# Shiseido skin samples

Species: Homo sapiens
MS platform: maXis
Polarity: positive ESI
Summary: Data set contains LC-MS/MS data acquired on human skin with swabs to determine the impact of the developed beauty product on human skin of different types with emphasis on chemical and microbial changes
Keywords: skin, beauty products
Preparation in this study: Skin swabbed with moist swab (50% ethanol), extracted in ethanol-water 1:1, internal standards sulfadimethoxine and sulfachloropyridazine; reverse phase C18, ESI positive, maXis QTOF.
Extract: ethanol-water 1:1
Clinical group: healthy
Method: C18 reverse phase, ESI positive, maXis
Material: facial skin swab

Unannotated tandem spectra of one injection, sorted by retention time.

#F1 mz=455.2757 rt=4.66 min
(103.0764 123), (105.0683 35), (117.0933 70), (147.0947 53), (169.0985 47), (173.0999 50), (184.9394 50), (191.0545 40),
(210.1454 41), (211.9511 37), (215.0303 42), (224.1557 34), (235.9015 52), (244.9158 58), (257.1339 38), (274.8902 39),
(285.8702 56), (289.1559 46), (299.9186 71), (300.0988 46), (304.1841 48), (323.3008 43), (340.8557 38), (353.7877 47),
(355.9198 53), (362.1973 37), (373.2292 46), (405.8596 35), (419.2388 36), (438.4999 53), (441.1956 42), (441.8349 56),
(448.7177 41), (452.2689 58), (452.7619 61), (455.2712 999)

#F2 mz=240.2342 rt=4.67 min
(87.0462 232), (115.1096 149), (133.0812 130), (174.9310 172), (177.1083 153), (186.7748 70), (186.9066 166), (194.9131 141),
(195.1217 170), (198.9361 236), (221.9269 151), (229.9462 213), (240.2353 999)

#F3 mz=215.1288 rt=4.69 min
(105.0554 999), (123.0587 21), (142.0399 39), (157.0848 44), (158.0515 73), (174.0062 27), (174.1833 83), (174.9704 65),
(175.9346 67), (183.9526 77), (193.9449 110), (198.0475 53), (202.9569 106), (203.1382 123)

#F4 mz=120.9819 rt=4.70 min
(79.0214 99), (84.9596 999), (88.0237 182), (102.9710 729), (120.9823 223)

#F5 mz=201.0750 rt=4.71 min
(115.9785 58), (182.9784 60), (193.9623 118), (201.0729 999)

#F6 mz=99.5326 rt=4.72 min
(78.9983 216), (79.0195 805), (79.0680 172), (88.0251 634), (91.8735 57), (97.0310 999)

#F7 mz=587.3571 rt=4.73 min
(117.0950 55), (131.1156 60), (136.0786 76), (147.0859 58), (161.1164 55), (177.1158 51), (191.1284 57), (210.1394 50),
(212.9765 63), (228.1323 56), (239.2900 67), (252.1417 69), (255.0850 57), (275.1633 66), (345.1835 77), (481.1429 65),
(485.0893 51), (487.9940 62), (491.3163 58), (499.3509 63), (506.7891 51), (512.7549 99), (513.9220 56), (517.2706 55),
(521.2622 56), (528.4901 89), (532.7440 82), (539.9202 69), (549.7999 71), (549.9575 61), (550.1766 65), (566.8066 57),
(584.3444 166), (584.8474 60), (585.3736 76), (587.3501 999)

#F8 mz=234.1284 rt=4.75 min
(117.0831 406), (134.9427 345), (138.9375 441), (157.1191 279), (160.9580 445), (170.9639 288), (177.9556 305), (182.9333 319),
(198.9372 410), (203.9990 476), (205.1102 637), (212.9697 393), (215.9265 501), (218.0515 371), (221.1273 462), (222.8616 301),
(223.1240 816), (223.9703 270), (224.0589 262), (224.1411 345), (229.7390 362), (230.2787 275), (230.9826 497), (232.0999 406),
(232.1200 449), (234.1275 999)

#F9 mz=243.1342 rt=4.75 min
(121.1016 46), (188.9790 189), (203.9151 237), (204.0178 41), (211.9554 194), (214.7473 46), (221.9234 137), (223.1267 420),
(224.2037 237), (225.1175 165), (232.1327 250), (232.9395 322), (233.9271 298), (234.1264 775), (234.2508 252), (236.2753 50),
(239.7475 141), (240.0197 118), (243.1324 999)

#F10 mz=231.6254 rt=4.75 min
(187.8091 110), (204.0016 999), (206.9923 749), (212.9862 789), (213.2060 200), (213.9186 939), (214.1159 569), (223.1261 949),
(224.0513 649)

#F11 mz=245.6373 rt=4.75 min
(176.9519 221), (178.9696 137), (185.1250 233), (190.9710 121), (204.0001 190), (209.1965 86), (216.1155 243), (222.0098 751),
(222.7405 131), (222.7763 63), (222.9099 43), (223.7585 219), (229.8000 33), (232.1264 225), (234.1314 174), (234.2929 217),
(236.1184 178), (240.0191 163), (242.0204 176), (243.1296 999), (244.0130 67)

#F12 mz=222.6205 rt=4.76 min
(86.9764 520), (88.0819 725), (122.8404 141), (147.0738 584), (153.0152 380), (163.0013 886), (174.0137 141), (187.0948 570),
(202.9508 950), (203.9962 478), (205.9599 985), (211.9599 999), (212.9797 725)

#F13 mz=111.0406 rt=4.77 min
(79.0168 441), (87.9119 53), (88.0223 999), (100.0326 766), (105.0067 412), (111.0439 325)

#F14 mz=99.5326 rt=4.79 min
(79.0175 282), (88.0231 999), (91.0239 319), (97.0101 252), (97.0272 306)

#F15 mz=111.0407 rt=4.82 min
(82.0200 694), (87.0049 210), (88.0253 671), (90.0068 410), (96.0100 302), (97.0285 999), (100.0279 302)

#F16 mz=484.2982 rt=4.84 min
(87.0462 42), (87.0833 23), (89.0593 39), (103.0758 97), (117.0907 95), (147.1049 52), (187.1124 20), (191.1311 24),
(259.1534 25), (271.9234 18), (292.9020 38), (309.8678 18), (310.9193 33), (321.3829 19), (345.1855 21), (359.2064 18),
(391.2292 20), (391.4504 21), (396.8244 24), (396.8627 18), (428.8517 20), (447.2612 31), (447.8625 21), (464.8687 28),
(481.2815 138), (481.7881 84), (482.2883 43), (484.2935 999)

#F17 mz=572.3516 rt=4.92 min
(103.0810 75), (117.0897 55), (131.1066 68), (147.1047 50), (161.1133 52), (162.9167 43), (177.1066 53), (199.0947 113),
(217.1247 44), (238.1469 44), (245.1442 49), (247.0903 37), (281.1895 44), (353.8502 42), (361.2068 40), (368.8805 56),
(376.1591 37), (382.8133 48), (397.3661 46), (408.3641 64), (417.2381 40), (432.8183 45), (437.9125 52), (440.7971 43),
(441.4723 52), (451.7598 47), (469.5158 69), (481.2966 39), (539.7737 42), (550.6474 46), (550.9935 37), (569.3384 70),
(569.8387 66), (569.8831 42), (570.3760 51), (572.3431 999)

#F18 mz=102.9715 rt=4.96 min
(79.0200 243), (84.9604 934), (88.0232 999), (97.0313 508), (98.9939 70), (100.0263 300), (102.9690 270)

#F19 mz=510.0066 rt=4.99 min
(163.0525 107), (179.1473 132), (227.9200 114), (251.1269 182), (255.9010 99), (263.8776 143), (307.8874 205), (307.9608 145),
(324.9245 104), (333.8752 119), (341.9201 102), (342.9185 156), (346.8825 112), (376.2883 124), (382.3315 111), (383.2625 156),
(386.1564 153), (387.4743 98), (389.2154 150), (395.4100 127), (404.4953 106), (405.3206 171), (415.8347 130), (430.8310 130),
(438.8078 143), (451.5023 195), (452.8028 120), (456.7809 99), (494.8309 116), (498.4905 602), (498.9898 250), (503.4756 116),
(503.5932 101), (507.4978 999), (507.9950 259), (508.4984 294)

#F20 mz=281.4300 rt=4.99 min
(89.0648 319), (173.0490 350), (187.1122 272), (193.9514 275), (206.1000 403), (221.1359 62), (224.8962 262), (234.8980 225),
(243.0214 250), (244.8970 75), (248.9455 347), (260.9123 340), (263.0373 203), (263.2367 262), (263.9038 219), (269.9146 524),
(270.9258 999), (273.0431 325), (279.9214 325)

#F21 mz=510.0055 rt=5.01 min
(133.0846 563), (147.1094 858), (161.0826 551), (161.1146 563), (195.1500 922), (203.0556 512), (211.1526 602), (244.1477 685),
(255.1270 500), (265.0864 538), (271.8737 538), (279.8238 672), (299.1570 576), (302.9056 659), (311.1386 621), (321.9298 480),
(337.2120 576), (359.2048 474), (419.2245 474), (420.7781 736), (424.4734 474), (433.9412 640), (439.3100 608), (445.1361 576),
(446.9264 570), (452.7781 602), (466.8729 563), (473.8045 647), (480.2943 461), (490.7950 557), (491.0655 608), (494.3015 544),
(498.4274 615), (498.4955 839), (507.5042 999), (507.8391 461)

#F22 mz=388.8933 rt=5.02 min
(202.1134 140), (223.8470 205), (226.8609 191), (229.8521 172), (238.8736 144), (238.9867 256), (282.1193 153), (290.9019 174),
(291.1082 147), (294.8737 165), (298.8392 170), (302.9208 214), (308.9057 163), (309.9095 147), (314.8605 264), (316.8401 144),
(318.8772 182), (321.2302 195), (327.8777 147), (329.9006 142), (329.9113 147), (334.8538 262), (339.3869 193), (340.3938 216),
(344.1107 191), (352.8917 341), (360.0196 155), (368.8889 576), (369.8962 193), (370.8794 304), (372.9093 239), (376.8665 151),
(380.1827 216), (386.3434 163), (386.8929 316), (388.8876 999)

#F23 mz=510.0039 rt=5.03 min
(103.0778 749), (117.0944 367), (118.0844 177), (131.0673 211), (133.0871 628), (147.1028 748), (173.1036 285), (174.0732 175),
(177.1102 268), (180.0942 172), (194.1244 229), (205.1392 224), (235.1465 204), (238.1458 235), (250.1670 185), (270.1436 198),
(405.7886 211), (420.0954 167), (431.2697 186), (449.2440 204), (480.9792 170), (493.2824 177), (498.4976 342), (499.4838 193),
(507.4965 999), (507.9894 222)

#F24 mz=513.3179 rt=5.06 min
(101.0608 18), (103.0753 58), (105.0793 18), (117.0887 49), (133.0879 39), (147.1056 28), (158.0911 23), (161.1139 13),
(203.1252 14), (209.1237 19), (231.1375 15), (235.1561 16), (245.1835 16), (267.1717 12), (285.1651 17), (405.2447 20),
(473.2518 13), (491.4812 13), (493.2955 13), (494.8159 13), (499.0042 13), (509.9679 18), (510.3053 43), (510.8076 67),
(511.3022 101), (511.8115 43), (513.3137 999)

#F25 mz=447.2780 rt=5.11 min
(89.0585 67), (103.0761 104), (117.0912 116), (133.0873 62), (152.1159 28), (165.1018 34), (175.1372 26), (177.1157 26),
(191.1303 31), (199.0926 26), (201.1331 25), (205.1424 26), (240.1465 24), (244.8986 28), (254.8967 26), (271.0559 28),
(271.9230 52), (284.1620 34), (285.1686 26), (289.6882 33), (291.1061 26), (347.2025 29), (374.8176 28), (375.8177 29),
(415.7240 28), (420.1763 29), (425.3456 26), (444.2703 41), (444.7695 100), (445.2737 28), (447.2744 999)

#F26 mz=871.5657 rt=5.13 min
(143.1102 9), (181.0785 6), (281.0986 7), (324.0974 7), (345.0845 6), (390.8045 5), (453.2124 8), (522.3090 7),
(542.7805 6), (630.7013 6), (666.1992 9), (676.7165 7), (714.8462 15), (729.2040 6), (742.3617 8), (809.2756 6),
(840.6506 10), (867.5849 5), (867.6338 6), (868.6587 5), (871.5591 999)

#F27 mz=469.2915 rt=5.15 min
(103.0798 44), (117.0924 59), (162.1179 42), (199.1019 45), (202.1221 57), (205.0836 58), (207.1614 62), (279.1165 41),
(287.9203 43), (304.1879 40), (315.1866 54), (329.1696 45), (338.8953 66), (345.7941 43), (352.3648 58), (352.8690 66),
(371.8803 47), (377.2297 40), (388.3466 41), (391.1495 51), (402.6744 49), (411.3689 53), (428.8397 80), (430.8439 40),
(447.8535 39), (456.8248 44), (463.2856 52), (466.2761 120), (466.7810 149), (467.3650 57), (469.2882 999)

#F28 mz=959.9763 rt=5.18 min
(115.0100 124), (240.1638 88), (261.1466 117), (352.8330 112), (445.1487 77), (490.9971 106), (511.2323 172), (544.8665 134),
(545.3320 130), (549.7201 157), (555.0746 134), (590.4001 245), (641.7152 185), (648.4272 33), (650.1934 150), (670.0598 176),
(727.0236 70), (733.6599 59), (742.5810 256), (759.1451 90), (794.6520 106), (825.0663 106), (834.1473 172), (860.6434 134),
(892.1339 134), (892.6146 218), (912.6342 29), (914.6487 88), (914.7328 104), (947.0914 70), (948.7206 113), (951.3941 48),
(957.5245 97), (959.9737 999)

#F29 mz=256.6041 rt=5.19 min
(89.0604 152), (95.0855 215), (98.9776 140), (99.0423 176), (107.0860 298), (110.9746 150), (131.0012 138), (135.0826 555),
(138.0456 207), (141.0426 209), (146.0288 257), (147.0431 257), (154.9851 162), (169.0509 423), (177.0041 190), (177.0872 197),
(178.0555 586), (193.0702 359), (194.9055 134), (220.0137 140), (227.0828 721), (233.0482 130), (236.0857 899), (236.9465 154),
(237.1017 349), (239.1511 393), (245.0959 746), (246.0941 190), (247.0646 223), (249.1883 148), (251.0567 148), (252.9522 188),
(254.0995 999), (254.9556 209), (255.0560 176), (255.1008 178)

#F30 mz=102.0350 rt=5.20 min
(79.0169 250), (84.9618 999), (85.0848 46), (88.0228 356)
